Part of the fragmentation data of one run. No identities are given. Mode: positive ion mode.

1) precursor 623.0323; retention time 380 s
strong (>30%): 477.985 540.004 558.015 623.032
medium (5-30%): 289.930 290.915 331.943 351.951 353.946 393.963 413.971 415.965 455.983 457.977 475.990 541.006
weak (<5%): 269.923 287.935 329.947 333.939 395.960 478.980

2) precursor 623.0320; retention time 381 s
strong (>30%): 477.985 540.004 558.015 623.031
medium (5-30%): 287.934 289.929 331.943 351.952 393.963 413.971 415.966 455.982 457.979 475.989 541.009
weak (<5%): 269.922 290.915 291.925 333.939 353.946 373.955 478.981

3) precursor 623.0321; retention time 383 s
strong (>30%): 477.985 540.004 558.015 623.033
medium (5-30%): 269.923 289.929 331.943 351.950 353.945 393.964 395.959 413.970 415.966 455.983 457.978 475.991 541.007
weak (<5%): 125.962 287.934 290.914 309.940 373.956

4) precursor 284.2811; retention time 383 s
strong (>30%): 284.281
medium (5-30%): 88.040 102.058 116.076
weak (<5%): 74.023 111.050 125.069 158.133 161.059 172.064 214.199 240.251

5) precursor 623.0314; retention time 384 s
strong (>30%): 477.985 540.004 558.014 623.033
medium (5-30%): 289.930 331.944 351.951 393.963 413.970 415.966 455.983 457.980 475.990 541.005
weak (<5%): 269.922 287.934 290.914 329.947 333.938 353.945 373.955 395.960

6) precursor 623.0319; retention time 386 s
strong (>30%): 477.985 540.003 558.015 623.032
medium (5-30%): 289.930 331.943 351.950 393.963 413.969 415.966 455.982 457.978 475.989 541.005
weak (<5%): 269.921 287.933 291.925 329.946 353.947 373.956 395.959 478.981

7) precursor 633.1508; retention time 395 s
strong (>30%): 633.152
medium (5-30%): 223.045 225.031 226.024 284.994 286.992 299.050 300.047 301.044 355.061 356.063 357.057 358.055 359.017 361.013
weak (<5%): 73.009 224.047 268.981 285.995 359.055 360.017 371.093

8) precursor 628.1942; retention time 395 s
strong (>30%): 223.044 284.996 299.048 355.060 356.061 359.020
medium (5-30%): 73.010 207.011 224.046 225.025 266.981 281.037 285.998 286.992 300.049 301.045 357.058 360.023 371.092 372.093 373.079 625.041

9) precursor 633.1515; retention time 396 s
strong (>30%): 355.060 357.060 633.151
medium (5-30%): 149.018 223.045 224.046 225.029 226.024 227.022 266.985 268.975 285.996 286.992 299.050 300.048 301.044 356.062 358.056 359.021 360.017 361.016 373.100

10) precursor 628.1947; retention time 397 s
strong (>30%): 223.045 225.026 284.995 299.049 355.061 356.061 359.020
medium (5-30%): 73.009 167.032 224.046 266.983 281.038 285.996 286.994 300.047 301.046 341.012 357.059 360.019 371.095 429.083 625.034

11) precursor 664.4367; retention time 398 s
strong (>30%): 664.439
medium (5-30%): 144.052 283.251 311.284 495.436 622.024
weak (<5%): 133.057 136.034 177.085 312.285 495.263 565.515 607.387 661.487

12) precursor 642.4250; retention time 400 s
strong (>30%): 642.422
medium (5-30%): 255.215 283.248 284.260 311.282 640.592
weak (<5%): 89.026 133.056 166.064 256.219 295.106 377.209 639.399

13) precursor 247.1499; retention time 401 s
strong (>30%): 124.057
medium (5-30%): 83.025 107.029 120.050 148.060 154.048 165.089
weak (<5%): 70.026 98.027 103.020 125.064 129.046 149.059 153.039

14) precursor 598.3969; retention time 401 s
strong (>30%): 598.396
weak (<5%): 133.058 144.049 177.091 188.083 299.252 311.288 312.311 377.201 569.308 596.594

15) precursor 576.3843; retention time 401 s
strong (>30%): 576.383
weak (<5%): 83.050 89.024 133.058 144.049 166.065 221.117 573.404 574.526

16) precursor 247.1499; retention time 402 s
strong (>30%): 124.057
medium (5-30%): 83.024 98.027 103.022 107.029 120.051 148.060 154.047
weak (<5%): 70.025 125.059 149.062 165.089 172.089

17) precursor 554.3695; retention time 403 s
strong (>30%): 554.369
medium (5-30%): 211.125 229.136 551.499 552.507
weak (<5%): 86.062 95.051 123.010 133.057 137.104 144.050 177.089 183.124 223.045 225.023 230.139 283.245 299.051 326.197 355.064 551.262 551.630

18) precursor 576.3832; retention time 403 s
strong (>30%): 576.384
medium (5-30%): 133.058
weak (<5%): 144.048 473.304 573.438

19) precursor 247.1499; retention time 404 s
strong (>30%): 124.057
medium (5-30%): 83.023 120.050 125.061 148.060 154.047 165.089 172.087
weak (<5%): 70.027 98.028 103.023 107.027 149.065 153.040 230.124

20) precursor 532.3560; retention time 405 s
strong (>30%): 361.183 417.251 495.295 532.355
medium (5-30%): 197.111 282.266 305.116 362.186 473.312 474.326 496.300
weak (<5%): 363.200 419.189 455.343

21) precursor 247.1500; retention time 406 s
strong (>30%): 124.057
medium (5-30%): 103.022 107.028 120.050 125.060 148.062 154.047 165.089
weak (<5%): 93.037 98.027 149.066 245.113

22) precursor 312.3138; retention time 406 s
strong (>30%): 312.314
medium (5-30%): 88.041 102.058
weak (<5%): 181.055 256.246

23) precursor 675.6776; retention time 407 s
strong (>30%): 338.332
medium (5-30%): 83.049 97.067 111.049 111.084 114.061 135.089 156.113 303.292 321.304 322.305 339.334
weak (<5%): 81.034 95.052 121.070 123.087 142.095 149.106 177.140 184.147 240.213 268.251

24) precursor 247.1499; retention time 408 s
strong (>30%): 124.057
medium (5-30%): 98.026 107.027 120.051 148.060 154.047 165.089
weak (<5%): 70.026 83.022 103.019 149.062 172.089 217.112

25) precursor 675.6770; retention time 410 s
strong (>30%): 321.306 338.331 339.333
medium (5-30%): 83.049 97.069 100.042 111.084 121.068 128.078 135.084 163.130 170.128 244.113 268.246 303.291 322.308 575.499 579.538

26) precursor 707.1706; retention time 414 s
strong (>30%): 707.172
medium (5-30%): 223.044 225.028 284.997 286.995 299.048 300.050 301.049 355.062 356.063 357.058 358.058 359.021 361.015 373.090 431.078
weak (<5%): 149.017 167.031 285.999 343.005 360.021 371.091

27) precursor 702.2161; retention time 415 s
strong (>30%): 223.045 284.996 299.048 355.060 356.061 359.018
medium (5-30%): 149.018 167.032 225.025 266.984 281.036 300.049 301.052 341.008 357.057 360.018 361.015 371.091 372.096 373.081 429.080 430.083

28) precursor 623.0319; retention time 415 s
strong (>30%): 477.985 540.004 558.014 623.032
medium (5-30%): 289.930 331.943 351.951 393.963 413.971 415.966 455.983 457.977 475.989 541.007
weak (<5%): 287.934 290.915 291.925 329.947 333.940 353.946 373.956 395.959

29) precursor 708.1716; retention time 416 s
strong (>30%): 708.173
medium (5-30%): 223.044 224.045 284.999 286.991 299.051 300.051 301.047 355.059 356.059 357.059 358.060 361.015 362.019 374.087 607.391
weak (<5%): 167.032 225.044 359.013 360.018 373.088 593.551

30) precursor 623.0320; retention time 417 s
strong (>30%): 477.985 540.004 558.014 623.031
medium (5-30%): 289.930 290.914 331.943 351.949 373.955 393.963 413.970 415.967 455.982 457.979 475.989 541.006
weak (<5%): 125.963 269.921 287.933 329.947 333.939 353.946

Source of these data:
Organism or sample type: Staphylococcus sp.
Acquired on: impact HD
Preparation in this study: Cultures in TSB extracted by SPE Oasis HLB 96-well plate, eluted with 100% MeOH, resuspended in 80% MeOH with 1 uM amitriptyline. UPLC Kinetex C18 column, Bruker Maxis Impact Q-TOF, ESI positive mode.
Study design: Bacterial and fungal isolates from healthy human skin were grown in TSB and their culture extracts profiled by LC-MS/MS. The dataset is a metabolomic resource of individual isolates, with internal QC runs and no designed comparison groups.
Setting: human skin isolate
Medium: TSB
Material: culture extract of skin isolate
Extract: SPE HLB, 100% MeOH elution
Data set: Human Skin Microbiome Isolates
